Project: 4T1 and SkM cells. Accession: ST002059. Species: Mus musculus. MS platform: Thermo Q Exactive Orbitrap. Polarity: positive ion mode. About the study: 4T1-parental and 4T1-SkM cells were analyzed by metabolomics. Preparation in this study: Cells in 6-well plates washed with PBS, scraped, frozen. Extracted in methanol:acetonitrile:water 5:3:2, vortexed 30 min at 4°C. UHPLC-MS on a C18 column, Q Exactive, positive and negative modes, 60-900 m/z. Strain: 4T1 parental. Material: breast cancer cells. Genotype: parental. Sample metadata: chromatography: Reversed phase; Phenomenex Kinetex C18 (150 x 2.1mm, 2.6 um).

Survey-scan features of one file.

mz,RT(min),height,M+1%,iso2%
211.169,1.35,3.3e4,-,-
115.050,1.35,3.0e4,-,-
90.020,1.35,1.8e4,-,-
255.195,1.35,1.5e4,-,-
131.974,1.36,3.6e5,-,-
157.086,1.36,5.3e4,-,-
152.071,1.36,1.8e4,-,-
109.065,1.36,1.5e4,-,-
91.028,1.36,4.2e5,-,-
91.505,1.36,1.5e4,-,-
70.013,1.37,3.1e5,-,-
97.534,1.37,1.4e5,-,-
79.519,1.37,3.9e4,-,-
88.525,1.37,3.3e4,-,-
96.526,1.37,2.1e4,-,-
119.014,1.37,1.9e4,-,-
116.966,1.37,1.7e4,-,-
100.033,1.38,2.5e5,-,-
150.014,1.38,1.6e5,-,-
82.537,1.38,1.6e5,-,-
122.019,1.38,1.0e5,-,-
113.036,1.38,3.4e4,-,-
138.055,1.38,2.9e4,-,-
235.169,1.38,2.3e4,-,-
129.054,1.38,1.9e4,-,-
163.002,1.38,1.7e4,-,-
179.107,1.38,1.5e4,-,-
91.024,1.38,6.8e4,-,-
83.536,1.38,2.8e4,-,-
157.974,1.38,2.2e4,-,-
184.961,1.38,1.6e4,-,-
77.999,1.39,4.7e4,-,-
98.995,1.39,2.7e4,-,-
73.532,1.39,2.2e4,-,-
72.937,1.39,1.8e4,-,-
87.004,1.39,1.7e4,-,-
188.128,1.39,1.4e4,-,-
140.982,1.39,5.2e4,-,-
199.169,1.39,3.5e4,-,-
271.226,1.39,3.5e4,-,-
108.536,1.39,2.8e4,-,-
107.031,1.39,2.7e4,-,-
181.993,1.39,2.5e4,-,-
183.985,1.39,2.3e4,-,-
95.049,1.39,2.1e4,-,-
152.016,1.39,2.0e4,-,-
104.008,1.39,1.9e4,-,-
119.086,1.39,1.9e4,-,-
281.247,1.39,1.7e4,-,-
145.122,1.39,1.6e4,-,-
193.989,1.39,1.5e4,-,-
184.112,1.39,1.5e4,-,-
141.959,1.40,4.1e5,-,-
103.054,1.40,2.2e5,12,-
111.541,1.40,2.1e5,-,-
149.060,1.40,2.0e5,-,-
131.049,1.40,1.8e5,-,-
250.038,1.40,1.8e5,-,-
137.987,1.40,1.7e5,-,-
151.035,1.40,1.5e5,-,-
158.003,1.40,9.6e4,-,-
118.065,1.40,9.4e4,-,-
127.075,1.40,8.3e4,-,-
107.049,1.40,8.2e4,-,-
188.068,1.40,8.1e4,-,-
82.022,1.40,7.6e4,-,-
129.979,1.40,6.5e4,-,-
126.990,1.40,6.4e4,-,-
210.050,1.40,6.4e4,-,-
130.008,1.40,6.3e4,-,-
148.019,1.40,5.7e4,-,-
121.078,1.40,4.4e4,-,-
324.217,1.40,4.3e4,-,-
153.998,1.40,3.9e4,-,-
91.054,1.40,3.8e4,-,-
181.028,1.40,3.8e4,-,-
271.916,1.40,3.5e4,-,-
296.970,1.40,3.4e4,-,-
272.020,1.40,3.0e4,-,-
228.232,1.40,2.9e4,-,-
93.070,1.40,2.9e4,-,-
141.051,1.40,2.8e4,-,-
187.096,1.40,2.5e4,-,-
121.065,1.40,2.5e4,-,-
121.101,1.40,2.4e4,-,-
133.101,1.40,2.2e4,-,-
124.112,1.40,2.1e4,-,-
140.002,1.40,1.9e4,-,-
284.266,1.40,1.8e4,-,-
193.028,1.40,1.8e4,-,-
212.012,1.40,1.7e4,-,-
204.087,1.40,1.6e4,-,-
169.997,1.40,1.6e4,-,-
303.883,1.40,1.5e4,-,-
84.960,1.41,1.5e5,-,-
190.993,1.41,1.2e5,-,-
132.004,1.41,5.9e4,-,-
156.966,1.41,3.9e4,-,-
177.007,1.41,2.4e4,-,-
201.991,1.41,2.4e4,-,-
135.117,1.41,2.0e4,-,-
312.943,1.41,1.8e4,-,-
114.026,1.41,2.7e4,-,-
176.013,1.41,2.7e4,-,-
107.085,1.41,2.1e4,-,-
140.071,1.41,1.8e4,-,-
219.134,1.42,5.5e4,-,-
88.525,1.42,2.9e4,-,-
209.042,1.42,1.7e4,-,-
116.002,1.43,3.3e5,-,-
128.071,1.43,2.2e5,-,-
168.016,1.43,2.1e5,-,-
293.170,1.43,7.5e4,-,-
255.944,1.43,6.0e4,-,-
118.050,1.43,3.7e4,-,-
213.018,1.43,3.5e4,-,-
155.974,1.43,3.5e4,-,-
139.963,1.43,3.2e4,-,-
318.152,1.43,3.2e4,-,-
144.992,1.43,2.6e4,-,-
164.067,1.43,2.2e4,-,-
195.099,1.43,2.2e4,-,-
129.053,1.43,2.1e4,-,-
199.029,1.43,1.9e4,-,-
117.102,1.43,1.7e4,-,-
225.148,1.43,1.5e4,-,-
185.023,1.43,1.5e5,-,-
118.047,1.43,7.6e4,-,-
162.007,1.43,7.5e4,-,-
157.086,1.43,5.7e4,-,-
113.036,1.43,5.5e4,-,-
296.170,1.43,5.5e4,-,-
120.044,1.43,4.3e4,-,-
170.985,1.43,3.6e4,-,-
213.185,1.43,3.3e4,-,-
139.112,1.43,3.1e4,-,-
112.076,1.43,2.6e4,-,-
145.086,1.43,2.5e4,-,-
150.027,1.43,2.3e4,-,-
273.954,1.43,2.3e4,-,-
172.133,1.43,2.2e4,-,-
200.007,1.43,1.9e4,-,-
205.086,1.43,1.6e4,-,-
159.963,1.43,1.6e4,-,-
81.015,1.43,1.6e4,-,-
237.221,1.43,1.5e4,-,-
267.097,1.44,9.2e4,-,-
164.136,1.44,7.6e4,-,-
255.231,1.44,7.3e4,-,-
178.086,1.44,1.9e4,-,-
260.010,1.44,1.7e4,-,-
117.055,1.44,1.7e4,-,-
111.092,1.44,1.5e4,-,-
112.037,1.44,2.1e4,-,-
197.117,1.44,2.1e4,-,-
107.529,1.45,5.5e4,-,-
94.547,1.45,2.8e4,-,-
163.075,1.46,1.8e4,-,-
200.991,1.46,2.1e4,-,-
256.235,1.47,1.6e4,-,-
90.020,1.47,1.4e4,-,-
99.014,1.48,8.8e4,-,-
237.999,1.48,1.9e4,-,-
235.000,1.48,1.9e4,-,-
86.026,1.48,1.9e4,-,-
146.961,1.48,1.6e4,-,-
193.989,1.48,1.5e4,-,-
110.522,1.48,1.5e5,-,-
281.170,1.48,3.4e4,-,-
223.169,1.48,1.8e4,-,-
122.060,1.49,2.7e4,-,-
114.964,1.49,2.6e4,-,-
182.962,1.49,1.8e4,-,-
165.091,1.49,1.6e4,-,-
123.040,1.49,1.3e5,-,-
186.019,1.49,7.3e4,-,-
155.013,1.49,7.0e4,-,-
280.129,1.49,4.1e4,-,-
168.010,1.49,2.9e4,-,-
106.029,1.49,2.9e4,-,-
230.982,1.49,2.1e4,-,-
303.152,1.49,2.1e4,-,-
106.023,1.49,2.0e4,-,-
188.128,1.49,1.8e4,-,-
169.998,1.49,1.6e4,-,-
198.091,1.49,1.5e4,-,-
89.035,1.49,1.5e4,-,-
119.037,1.50,6.0e4,-,-
94.545,1.50,4.9e4,-,-
100.029,1.50,4.1e4,-,-
354.285,1.50,3.7e4,-,-
138.055,1.50,3.4e4,-,-
201.018,1.50,3.2e4,-,-
199.133,1.50,3.0e4,-,-
123.046,1.50,2.8e4,-,-
169.009,1.50,2.8e4,-,-
121.072,1.50,2.7e4,-,-
173.023,1.50,2.2e4,-,-
128.042,1.50,2.0e4,-,-
126.091,1.50,2.0e4,-,-
